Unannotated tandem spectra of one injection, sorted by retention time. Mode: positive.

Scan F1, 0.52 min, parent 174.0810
82.0648 / 7%
84.0804 / 7%
87.0425 / 9%
101.0548 / 6%
113.9367 / 8%
125.0699 / 8%
130.0811 / 13%
139.0756 / 9%
142.1229 / 6%
162.0136 / 5%
170.0675 / 8%
171.0964 / 5%
172.2047 / 5%
174.0812 / 100%

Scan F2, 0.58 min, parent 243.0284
109.0271 / 8%
116.0436 / 5%
125.0499 / 5%
134.0616 / 10%
137.0699 / 5%
162.0512 / 51%
163.0582 / 14%
172.0016 / 8%
177.1037 / 5%
185.0395 / 18%
190.0358 / 7%
194.0461 / 5%
199.0371 / 9%
207.0367 / 5%
208.0426 / 100%
218.0119 / 8%
219.9879 / 7%
221.0341 / 9%
222.0314 / 9%
224.1015 / 7%
224.1447 / 5%
226.0345 / 9%
226.0771 / 5%
230.0398 / 26%
231.0379 / 6%
236.0216 / 5%
237.9846 / 6%
243.0280 / 21%

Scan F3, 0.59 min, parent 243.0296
132.1054 / 9%
136.0371 / 8%
137.0808 / 8%
156.0597 / 6%
156.9780 / 7%
162.0528 / 79%
164.0594 / 10%
165.0132 / 6%
167.0992 / 8%
172.0491 / 7%
182.0934 / 8%
190.0191 / 23%
199.0399 / 29%
200.0248 / 7%
206.0811 / 6%
208.0418 / 100%
208.1127 / 6%
209.0426 / 8%
212.2285 / 8%
218.0075 / 13%
219.9957 / 10%
221.0368 / 6%
224.0981 / 9%
225.1039 / 9%
226.0382 / 26%
230.0379 / 20%
238.0070 / 11%
243.0307 / 7%

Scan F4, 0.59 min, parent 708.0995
212.7904 / 12%
219.9907 / 27%
227.9982 / 9%
228.9941 / 11%
238.0030 / 53%
247.0247 / 11%
256.0050 / 9%
280.0083 / 23%
300.9600 / 9%
325.0772 / 10%
353.9848 / 10%
355.0686 / 9%
383.0186 / 46%
401.0248 / 30%
402.0261 / 14%
425.0240 / 29%
425.9976 / 11%
426.0279 / 9%
443.0374 / 42%
484.9926 / 10%
485.0486 / 100%
485.5685 / 9%
486.0557 / 26%
487.0625 / 10%
488.5459 / 10%
503.0719 / 18%
587.0776 / 9%
598.1809 / 9%

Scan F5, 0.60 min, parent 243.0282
109.0758 / 5%
113.0569 / 6%
119.9217 / 6%
133.0468 / 6%
162.0536 / 66%
163.0591 / 14%
164.0562 / 5%
171.1192 / 4%
172.0034 / 7%
176.0398 / 7%
190.0148 / 8%
196.0980 / 7%
197.9129 / 5%
198.0965 / 5%
199.0416 / 31%
200.2448 / 6%
207.0357 / 11%
208.0439 / 100%
219.0066 / 6%
219.9934 / 11%
220.9623 / 4%
224.1001 / 9%
226.0401 / 11%
230.0385 / 28%
231.0352 / 5%
236.0213 / 8%
238.0012 / 12%
243.0284 / 15%

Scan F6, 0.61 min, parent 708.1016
208.0385 / 7%
224.0558 / 8%
238.0027 / 14%
242.0325 / 7%
250.0028 / 6%
256.0125 / 10%
280.0101 / 17%
290.0252 / 5%
355.0502 / 6%
359.9996 / 6%
373.0468 / 6%
373.7194 / 7%
383.0182 / 36%
384.0182 / 12%
401.0247 / 22%
402.0262 / 6%
425.0281 / 25%
426.0315 / 5%
443.0463 / 23%
444.0416 / 5%
475.9851 / 6%
485.0515 / 100%
485.5494 / 9%
486.0431 / 8%
487.0612 / 16%
503.0497 / 8%
653.1533 / 7%
705.9904 / 7%

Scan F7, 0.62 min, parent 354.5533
97.0319 / 7%
134.0967 / 5%
162.0542 / 100%
163.0550 / 21%
164.0646 / 5%
172.0866 / 6%
187.0849 / 6%
190.0938 / 5%
190.2356 / 5%
193.1581 / 6%
194.0585 / 8%
199.0392 / 28%
200.0009 / 8%
206.0377 / 6%
208.0452 / 46%
221.0343 / 29%
230.0323 / 12%
238.0010 / 9%
243.0308 / 49%
247.0556 / 6%
252.0247 / 6%
254.0272 / 9%
263.0151 / 6%
280.0140 / 10%
280.0987 / 6%
320.1101 / 7%
337.1400 / 6%
352.2021 / 8%

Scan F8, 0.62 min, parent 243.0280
111.0781 / 11%
131.0538 / 9%
140.0351 / 9%
152.0291 / 10%
162.0552 / 100%
163.0471 / 12%
172.0057 / 9%
175.0767 / 12%
185.0405 / 19%
190.0214 / 9%
194.0492 / 10%
199.0418 / 60%
199.1109 / 15%
200.0343 / 9%
207.0387 / 16%
208.0431 / 87%
209.0455 / 11%
210.0226 / 13%
218.0063 / 16%
221.0449 / 15%
221.0949 / 15%
224.1008 / 24%
225.0565 / 10%
225.1206 / 13%
226.0393 / 25%
230.0378 / 50%
234.2289 / 12%
237.9970 / 14%

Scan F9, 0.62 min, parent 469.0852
162.0545 / 11%
184.0343 / 2%
206.0425 / 2%
211.0617 / 2%
219.9875 / 3%
221.0356 / 3%
238.0023 / 4%
243.0271 / 5%
246.0363 / 100%
247.0387 / 12%
247.0818 / 2%
247.1259 / 3%
296.1598 / 2%
427.0787 / 2%

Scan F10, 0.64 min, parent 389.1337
120.0799 / 58%
121.0859 / 3%
160.0992 / 3%
162.0980 / 3%
166.0564 / 3%
166.0841 / 100%
167.0876 / 13%
180.1118 / 2%
187.1537 / 2%
196.0646 / 4%
207.1135 / 4%
216.1187 / 2%
225.0323 / 3%
231.0193 / 3%
236.1010 / 3%
254.0545 / 2%
280.0835 / 3%
280.1532 / 5%
284.0311 / 3%
329.0040 / 2%
332.0136 / 3%
336.0601 / 2%
345.1352 / 3%
365.0032 / 3%
371.1708 / 4%
372.1721 / 2%
387.1740 / 8%
387.2136 / 2%

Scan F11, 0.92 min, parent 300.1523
89.0561 / 7%
113.0968 / 10%
123.0434 / 8%
137.0621 / 8%
141.1463 / 8%
152.0268 / 5%
174.8964 / 6%
178.1197 / 9%
179.0797 / 7%
179.1524 / 8%
186.0425 / 6%
191.0983 / 9%
193.1140 / 6%
197.1089 / 12%
200.0705 / 10%
209.1242 / 11%
219.0257 / 6%
232.9668 / 5%
234.1055 / 5%
239.1220 / 40%
276.0743 / 45%
282.1350 / 7%
282.1567 / 6%
283.1381 / 8%
284.1730 / 10%
294.0753 / 6%
298.1098 / 9%
300.1523 / 100%

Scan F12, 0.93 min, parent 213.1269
89.0607 / 18%
133.0842 / 19%
134.0893 / 6%
142.9838 / 5%
150.1013 / 4%
154.0836 / 3%
158.0206 / 5%
167.1156 / 3%
167.8936 / 6%
170.0717 / 3%
172.9750 / 4%
177.1106 / 13%
184.9825 / 3%
194.1188 / 6%
195.1198 / 100%
196.1196 / 4%
197.1337 / 4%
211.1211 / 4%
213.1255 / 10%

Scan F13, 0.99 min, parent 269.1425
81.0352 / 37%
146.0609 / 25%
155.0835 / 50%
169.0954 / 100%
201.2452 / 46%
202.0700 / 31%
222.0752 / 35%
222.1206 / 44%
223.1462 / 35%
228.0184 / 37%
238.0738 / 41%
246.0206 / 24%
253.1588 / 63%

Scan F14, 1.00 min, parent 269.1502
93.0474 / 5%
124.0089 / 6%
125.0309 / 9%
139.0869 / 8%
140.0336 / 8%
144.0608 / 9%
146.0582 / 6%
149.0776 / 10%
162.0416 / 7%
169.0977 / 29%
170.0981 / 6%
181.0393 / 6%
182.9789 / 7%
206.1134 / 8%
207.2154 / 5%
211.9437 / 8%
213.0480 / 5%
216.0983 / 5%
223.1471 / 6%
224.1153 / 7%
224.1378 / 7%
230.0614 / 9%
235.1544 / 6%
237.0373 / 5%
244.9200 / 6%
245.0236 / 6%
247.0573 / 6%
269.1500 / 100%

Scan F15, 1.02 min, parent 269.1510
141.0995 / 9%
156.0654 / 6%
161.0788 / 7%
165.0546 / 6%
168.0627 / 5%
169.0930 / 12%
189.0096 / 6%
194.0928 / 7%
203.1378 / 4%
206.1026 / 6%
235.1057 / 8%
238.1182 / 6%
240.1463 / 6%
246.9885 / 8%
251.1074 / 6%
254.1002 / 4%
255.1559 / 8%
260.0475 / 7%
269.1471 / 100%

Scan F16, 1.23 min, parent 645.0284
235.0108 / 54%
297.0246 / 44%
299.0542 / 56%
300.0271 / 65%
371.0573 / 49%
371.9164 / 60%
381.0133 / 56%
396.0713 / 44%
435.4363 / 100%
465.8416 / 44%
546.2186 / 63%
598.2375 / 40%
609.0718 / 63%
622.0198 / 42%
634.7717 / 37%
641.5132 / 63%

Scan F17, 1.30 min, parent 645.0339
200.0730 / 51%
241.0131 / 54%
264.8106 / 44%
268.1997 / 72%
282.0366 / 49%
282.0710 / 51%
326.9957 / 80%
347.9253 / 62%
348.1450 / 59%
351.9841 / 51%
368.8753 / 82%
381.0544 / 54%
398.9301 / 74%
413.4450 / 87%
458.8928 / 46%
469.0326 / 62%
506.4563 / 51%
518.4072 / 54%
525.1931 / 77%
529.0054 / 59%
562.0077 / 64%
571.1811 / 44%
594.7312 / 100%
605.9261 / 44%
622.0002 / 44%
636.3178 / 67%
641.9940 / 54%
642.5122 / 54%

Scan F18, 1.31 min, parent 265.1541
80.0721 / 10%
100.0876 / 8%
101.0614 / 10%
120.0405 / 8%
131.0346 / 8%
138.9791 / 8%
165.0995 / 47%
174.0896 / 8%
200.0344 / 6%
220.9090 / 9%
242.9201 / 9%
250.1002 / 7%
251.1264 / 13%
256.8596 / 5%
265.1572 / 100%

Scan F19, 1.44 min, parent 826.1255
146.0584 / 6%
182.0226 / 5%
188.0682 / 10%
188.0919 / 6%
189.0695 / 4%
205.0941 / 14%
206.1032 / 7%
266.9315 / 4%
269.9405 / 4%
290.9240 / 5%
331.9565 / 4%
358.0771 / 5%
363.9592 / 4%
393.9696 / 5%
395.8259 / 3%
395.9759 / 4%
413.9745 / 7%
446.9406 / 8%
452.9861 / 4%
477.9894 / 7%
540.0114 / 4%
558.0087 / 6%
607.7108 / 4%
622.0275 / 100%
623.0312 / 12%
626.5754 / 4%
644.0021 / 4%
664.9662 / 5%

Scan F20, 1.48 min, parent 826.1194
188.0710 / 25%
205.0928 / 35%
206.1088 / 4%
250.9135 / 5%
287.9449 / 4%
329.9597 / 7%
332.9464 / 4%
354.0284 / 4%
393.0536 / 4%
414.9884 / 4%
477.9887 / 7%
508.2279 / 3%
520.5400 / 4%
540.0082 / 3%
541.0266 / 4%
558.0261 / 5%
559.4919 / 4%
577.0157 / 5%
600.2418 / 4%
600.4134 / 5%
602.0244 / 5%
622.0289 / 100%
623.0258 / 13%
624.0605 / 5%
627.0239 / 3%
632.9835 / 4%
684.7206 / 6%
742.9439 / 5%

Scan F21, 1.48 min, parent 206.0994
115.0532 / 2%
118.0643 / 9%
132.0811 / 3%
144.0788 / 10%
146.0588 / 43%
147.0630 / 4%
159.0920 / 6%
170.0597 / 6%
188.0395 / 2%
188.0700 / 100%
189.0733 / 16%

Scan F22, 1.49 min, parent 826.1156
118.0648 / 6%
142.0637 / 5%
144.0809 / 4%
146.0614 / 8%
186.9642 / 4%
188.0728 / 35%
189.0710 / 5%
205.0939 / 14%
206.0985 / 5%
247.9374 / 5%
274.9323 / 3%
288.9361 / 3%
331.9507 / 3%
444.5312 / 5%
515.2711 / 4%
540.0081 / 17%
544.6184 / 5%
558.9828 / 5%
596.9791 / 5%
617.4714 / 4%
620.3595 / 4%
622.0297 / 100%
623.0275 / 13%
623.9641 / 4%
624.0020 / 4%
683.0401 / 4%
696.6873 / 5%
778.5587 / 5%

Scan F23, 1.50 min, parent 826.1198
125.0980 / 3%
144.0736 / 4%
146.0582 / 7%
188.0684 / 14%
189.0717 / 3%
205.0957 / 15%
206.1034 / 3%
211.1069 / 2%
222.9644 / 3%
230.8153 / 2%
231.9757 / 2%
246.9245 / 2%
247.9984 / 3%
274.9270 / 3%
288.8138 / 3%
290.7275 / 2%
311.9323 / 3%
349.9607 / 3%
394.1759 / 2%
407.7433 / 3%
424.1463 / 3%
540.0103 / 7%
558.0146 / 3%
622.0283 / 100%
622.9274 / 2%
623.0397 / 8%
624.0289 / 5%
656.5143 / 3%

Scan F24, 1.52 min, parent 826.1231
146.0598 / 8%
188.0684 / 25%
189.0712 / 3%
205.0975 / 29%
206.0992 / 8%
208.0627 / 3%
228.8713 / 3%
245.9309 / 3%
248.9176 / 3%
248.9693 / 3%
249.9265 / 3%
250.9238 / 4%
287.9406 / 5%
303.0249 / 3%
349.9500 / 3%
454.0466 / 3%
455.9949 / 5%
477.8729 / 3%
477.9792 / 4%
487.0399 / 3%
540.0110 / 9%
550.1526 / 4%
558.0229 / 5%
592.9462 / 4%
605.0701 / 3%
622.0272 / 100%
623.0251 / 9%
687.8135 / 3%

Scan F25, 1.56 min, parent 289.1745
100.0732 / 4%
101.0589 / 5%
109.0799 / 6%
110.0970 / 5%
118.0853 / 12%
122.0573 / 4%
144.1029 / 3%
156.9862 / 4%
169.9890 / 5%
189.1054 / 5%
189.1337 / 5%
190.9426 / 3%
193.0864 / 4%
198.0559 / 4%
218.9818 / 6%
238.1183 / 6%
261.1207 / 3%
265.0630 / 5%
266.9821 / 4%
271.1807 / 3%
272.1443 / 4%
279.0658 / 4%
279.0994 / 4%
287.1017 / 3%
289.1734 / 100%

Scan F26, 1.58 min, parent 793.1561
137.0965 / 4%
154.1210 / 18%
172.1317 / 100%
173.1345 / 13%

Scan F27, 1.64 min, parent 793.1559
137.0940 / 3%
154.1213 / 16%
172.1320 / 100%
173.1361 / 12%

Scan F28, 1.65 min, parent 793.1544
137.0956 / 4%
154.1214 / 16%
172.1323 / 100%
173.1361 / 11%
622.0248 / 2%

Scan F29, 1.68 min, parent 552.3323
154.1214 / 6%
172.1252 / 5%
184.0962 / 6%
188.0689 / 6%
195.1271 / 5%
210.0787 / 7%
228.0877 / 40%
229.0879 / 13%
246.1007 / 100%
329.0504 / 5%
347.8357 / 8%
353.1240 / 11%
363.1966 / 12%
364.2223 / 10%
379.0374 / 5%
381.2027 / 94%
381.4438 / 10%
382.1870 / 10%
394.0065 / 8%
399.2172 / 86%
400.2188 / 30%
401.2096 / 7%
422.2416 / 7%
436.0818 / 6%
473.1656 / 8%
485.0397 / 8%
531.2187 / 5%
552.3364 / 21%

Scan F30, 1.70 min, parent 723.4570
119.0836 / 4%
172.1338 / 12%
173.1333 / 4%
194.1156 / 8%
202.1096 / 4%
210.0793 / 9%
228.0893 / 11%
246.1008 / 23%
264.1092 / 6%
270.0685 / 4%
363.1927 / 15%
364.1073 / 6%
364.1748 / 6%
381.2068 / 71%
382.0139 / 5%
382.2109 / 15%
382.2802 / 4%
399.2152 / 100%
400.1627 / 4%
400.2141 / 13%
443.1872 / 5%
488.0014 / 4%
552.2438 / 4%
552.3328 / 72%
553.3324 / 31%
575.3121 / 6%
590.2880 / 5%
593.3046 / 5%

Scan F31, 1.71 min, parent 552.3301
172.1137 / 8%
172.1334 / 21%
173.1349 / 11%
209.1798 / 6%
216.0958 / 6%
217.0764 / 5%
228.0909 / 22%
246.0977 / 38%
280.9782 / 5%
285.8476 / 4%
303.1132 / 5%
363.1949 / 11%
364.1771 / 5%
381.2073 / 67%
382.1813 / 8%
382.2211 / 10%
382.3451 / 5%
383.0153 / 5%
384.2125 / 4%
384.4620 / 6%
389.6751 / 4%
399.2155 / 100%
400.2164 / 16%
401.2278 / 5%
403.2180 / 4%
458.1973 / 5%
534.3146 / 7%
552.3334 / 44%

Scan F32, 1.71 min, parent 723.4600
172.1320 / 14%
173.0451 / 4%
194.1139 / 13%
210.0721 / 5%
216.0962 / 3%
228.0885 / 18%
244.0890 / 3%
246.0971 / 15%
293.2946 / 3%
370.0930 / 3%
381.2048 / 84%
382.2048 / 8%
398.9795 / 3%
399.1608 / 5%
399.2170 / 100%
400.2172 / 8%
403.2043 / 4%
404.0662 / 3%
466.7669 / 3%
534.3359 / 4%
540.7370 / 3%
552.2565 / 3%
552.3297 / 73%
553.3353 / 31%
554.3409 / 7%
590.2878 / 7%
596.0531 / 4%
689.9568 / 3%

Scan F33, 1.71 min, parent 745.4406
154.1188 / 5%
172.1308 / 31%
173.1444 / 7%
194.1148 / 59%
216.0918 / 10%
221.0254 / 5%
346.9608 / 5%
364.1129 / 5%
365.2410 / 17%
403.1836 / 100%
404.1805 / 14%
409.1873 / 7%
421.2000 / 5%
421.2259 / 5%
422.1985 / 8%
427.0035 / 5%
491.0435 / 5%
516.9344 / 8%
536.9828 / 5%
572.3094 / 9%
574.3154 / 37%
575.3133 / 12%
576.3397 / 5%
590.2768 / 10%
596.2987 / 6%
598.4872 / 10%
642.1072 / 5%
709.2017 / 5%

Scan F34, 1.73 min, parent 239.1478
81.0622 / 9%
89.0596 / 73%
91.0732 / 6%
92.0777 / 6%
121.0669 / 12%
133.0840 / 100%
141.1004 / 6%
166.0563 / 9%
176.1051 / 5%
177.1090 / 37%
178.1169 / 7%
195.1198 / 12%
204.1078 / 7%
205.0127 / 7%
239.1500 / 92%

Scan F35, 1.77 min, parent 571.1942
172.1315 / 5%
195.0576 / 4%
229.1032 / 2%
297.0917 / 100%
298.0935 / 18%
299.0983 / 3%
353.1847 / 3%
379.1647 / 2%
397.1659 / 4%
398.1824 / 3%
403.1886 / 3%
571.1956 / 39%

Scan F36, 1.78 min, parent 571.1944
172.1347 / 3%
173.1376 / 2%
229.1041 / 2%
297.0911 / 100%
298.0934 / 12%
299.0949 / 2%
379.1707 / 4%
401.1762 / 3%
571.1942 / 49%

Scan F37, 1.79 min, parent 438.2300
133.0647 / 3%
134.0778 / 2%
136.0711 / 3%
136.0930 / 4%
137.0986 / 2%
152.9974 / 3%
154.1236 / 13%
155.1076 / 3%
155.1273 / 2%
172.1333 / 100%
173.1361 / 16%
194.1131 / 4%
269.0877 / 2%
275.1465 / 2%
289.0593 / 3%
298.8361 / 2%
317.9172 / 3%
347.0114 / 2%
386.2313 / 3%
392.1697 / 3%
396.1188 / 2%
414.0908 / 2%

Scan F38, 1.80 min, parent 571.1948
172.1314 / 3%
229.1041 / 4%
297.0915 / 100%
298.0943 / 8%
397.1763 / 5%
398.1758 / 2%
571.1927 / 51%

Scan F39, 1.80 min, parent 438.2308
93.0687 / 3%
137.0931 / 6%
154.1206 / 13%
155.0973 / 2%
155.1280 / 3%
172.1329 / 100%
173.1357 / 13%
236.0603 / 3%
418.8493 / 2%

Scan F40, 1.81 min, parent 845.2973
172.1313 / 5%
194.1134 / 10%
209.0771 / 3%
216.0904 / 3%
229.1049 / 3%
243.0747 / 3%
297.0914 / 100%
298.0950 / 20%
299.0975 / 7%
313.0483 / 3%
343.0084 / 3%
349.1395 / 3%
365.2309 / 3%
366.4398 / 3%
405.1883 / 3%
441.0951 / 3%
484.2987 / 4%
500.1979 / 2%
501.1442 / 2%
571.2021 / 31%
572.2072 / 3%
573.1960 / 5%
584.6339 / 3%
593.2372 / 3%
654.4314 / 3%
679.3413 / 3%
742.9759 / 3%
811.2459 / 2%

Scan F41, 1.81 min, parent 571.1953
172.1334 / 3%
297.0910 / 100%
298.0958 / 13%
397.1705 / 2%
403.1847 / 2%
571.1922 / 52%

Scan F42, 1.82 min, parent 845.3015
154.1227 / 4%
172.1309 / 10%
194.1126 / 11%
253.0632 / 4%
267.9542 / 7%
278.1279 / 5%
290.0883 / 4%
297.0933 / 100%
298.0936 / 15%
299.1055 / 6%
308.1197 / 6%
313.0586 / 5%
330.9722 / 5%
361.1378 / 5%
365.2045 / 5%
401.1449 / 4%
493.0815 / 4%
496.3871 / 5%
506.1574 / 6%
567.6100 / 4%
571.1957 / 51%
572.0602 / 4%
572.1967 / 7%
588.9031 / 4%
592.7136 / 4%
677.1624 / 4%
677.2600 / 4%
845.3102 / 16%

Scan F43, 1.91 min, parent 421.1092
115.0543 / 8%
135.0698 / 7%
149.0105 / 10%
172.1290 / 13%
180.9623 / 7%
187.1084 / 7%
204.1086 / 9%
204.9849 / 8%
238.9539 / 7%
253.9496 / 7%
255.0233 / 7%
263.1280 / 12%
265.1003 / 8%
284.1545 / 8%
285.1513 / 9%
307.0976 / 10%
327.0794 / 7%
332.9929 / 8%
347.1292 / 7%
348.9518 / 7%
359.0778 / 7%
360.9493 / 7%
375.9792 / 8%
383.1798 / 7%
402.1097 / 7%
405.1798 / 7%
406.6525 / 9%
421.1054 / 100%

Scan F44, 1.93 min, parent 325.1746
97.0655 / 16%
101.0584 / 14%
125.0704 / 29%
133.0513 / 20%
136.0768 / 40%
138.0891 / 16%
148.0367 / 15%
164.0685 / 63%
165.0727 / 15%
170.9942 / 19%
182.0820 / 67%
183.0749 / 17%
194.0999 / 23%
205.0469 / 22%
205.0972 / 34%
207.0718 / 18%
213.1353 / 18%
225.0702 / 25%
225.1231 / 100%
226.1255 / 22%
233.1168 / 18%
234.0622 / 15%
260.0851 / 25%
266.1711 / 15%
276.1176 / 18%
287.1780 / 19%
308.0842 / 16%
323.1539 / 40%

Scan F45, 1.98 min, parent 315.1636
101.0658 / 13%
116.0691 / 8%
145.1040 / 8%
146.0891 / 17%
154.1222 / 19%
157.1019 / 7%
162.0545 / 7%
162.0880 / 12%
172.1372 / 18%
177.0929 / 9%
180.0785 / 9%
182.1266 / 8%
185.0756 / 7%
187.1058 / 10%
189.1061 / 10%
209.0994 / 13%
223.1189 / 13%
226.0913 / 9%
229.0138 / 7%
248.0477 / 8%
260.1816 / 9%
263.1609 / 10%
268.2043 / 12%
278.1015 / 8%
297.1653 / 8%
298.2033 / 8%
313.1523 / 8%
315.1674 / 100%

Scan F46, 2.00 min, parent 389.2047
151.0227 / 6%
161.9411 / 6%
166.0842 / 5%
172.1297 / 13%
176.9816 / 5%
182.0746 / 5%
200.0945 / 5%
207.0451 / 6%
211.1187 / 5%
220.0360 / 5%
224.1213 / 5%
227.1290 / 7%
241.0808 / 7%
243.1526 / 10%
250.1060 / 5%
267.1927 / 5%
269.0981 / 5%
269.1387 / 5%
299.1881 / 10%
299.9698 / 7%
336.8166 / 9%
341.1754 / 9%
360.2617 / 8%
382.9088 / 5%
383.8464 / 7%
387.1828 / 10%
387.2278 / 6%
389.2076 / 100%

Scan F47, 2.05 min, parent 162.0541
98.9857 / 6%
107.0491 / 6%
116.0505 / 12%
134.0606 / 21%
144.0442 / 9%
162.0520 / 100%

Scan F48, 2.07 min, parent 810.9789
126.0521 / 17%
128.0707 / 17%
129.0763 / 9%
138.0523 / 21%
146.0838 / 11%
168.0673 / 12%
170.0792 / 57%
188.0898 / 100%
189.0971 / 11%
196.1121 / 6%
199.0769 / 7%
200.0561 / 12%
204.0803 / 7%
218.0609 / 20%
233.9903 / 6%
391.1683 / 9%
401.9561 / 6%
403.1397 / 9%
405.1558 / 10%
421.1457 / 19%
422.1419 / 8%
423.1166 / 6%
423.1592 / 8%
429.0512 / 6%
608.2374 / 13%
609.2417 / 16%
699.4024 / 6%
810.9686 / 12%

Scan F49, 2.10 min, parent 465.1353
139.0688 / 5%
170.0780 / 6%
188.1004 / 5%
199.0769 / 4%
199.9845 / 7%
205.1590 / 5%
231.0617 / 4%
239.0918 / 11%
240.0868 / 5%
241.0864 / 5%
255.1934 / 6%
260.0699 / 5%
276.7645 / 5%
287.1266 / 5%
292.0392 / 5%
292.1256 / 5%
297.0654 / 5%
313.1208 / 5%
318.0884 / 6%
338.6928 / 5%
361.1437 / 5%
382.0748 / 5%
430.0828 / 6%
445.2996 / 6%
446.3262 / 6%
461.0319 / 5%
462.2218 / 12%
465.1381 / 100%

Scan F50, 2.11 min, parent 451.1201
127.0343 / 8%
163.0887 / 10%
172.1369 / 22%
194.9538 / 8%
205.1074 / 10%
224.0173 / 9%
226.0932 / 11%
245.0466 / 13%
248.1258 / 8%
257.1953 / 7%
263.0851 / 7%
269.1353 / 8%
271.0994 / 7%
279.0320 / 12%
297.0529 / 8%
300.9088 / 9%
315.1263 / 14%
327.1631 / 9%
331.1647 / 8%
337.1397 / 11%
359.2509 / 10%
369.1434 / 8%
409.2440 / 9%
411.0177 / 9%
435.2117 / 19%
449.1464 / 12%
449.1942 / 17%
451.1178 / 100%

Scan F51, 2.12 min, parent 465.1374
84.0797 / 5%
131.0073 / 6%
131.0847 / 4%
145.1037 / 6%
155.0480 / 5%
172.1267 / 5%
195.9368 / 5%
232.0713 / 5%
233.0144 / 5%
239.0190 / 6%
239.0823 / 9%
243.0300 / 4%
246.0589 / 6%
257.0242 / 7%
260.1139 / 4%
261.9191 / 4%
283.1187 / 7%
288.0997 / 5%
318.0887 / 7%
327.1348 / 5%
335.0109 / 5%
385.1425 / 9%
420.1620 / 4%
420.3312 / 5%
421.2165 / 4%
463.1061 / 8%
463.2312 / 7%
465.1366 / 100%

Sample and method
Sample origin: Homo sapiens
MS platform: maXis
Study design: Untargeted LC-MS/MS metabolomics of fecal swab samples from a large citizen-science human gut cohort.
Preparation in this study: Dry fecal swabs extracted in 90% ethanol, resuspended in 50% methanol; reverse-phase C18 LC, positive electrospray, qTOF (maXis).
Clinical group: unhealthy (not otherwise specified)
Material: feces
Extract: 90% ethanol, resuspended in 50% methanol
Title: AmericanGut3K dataset
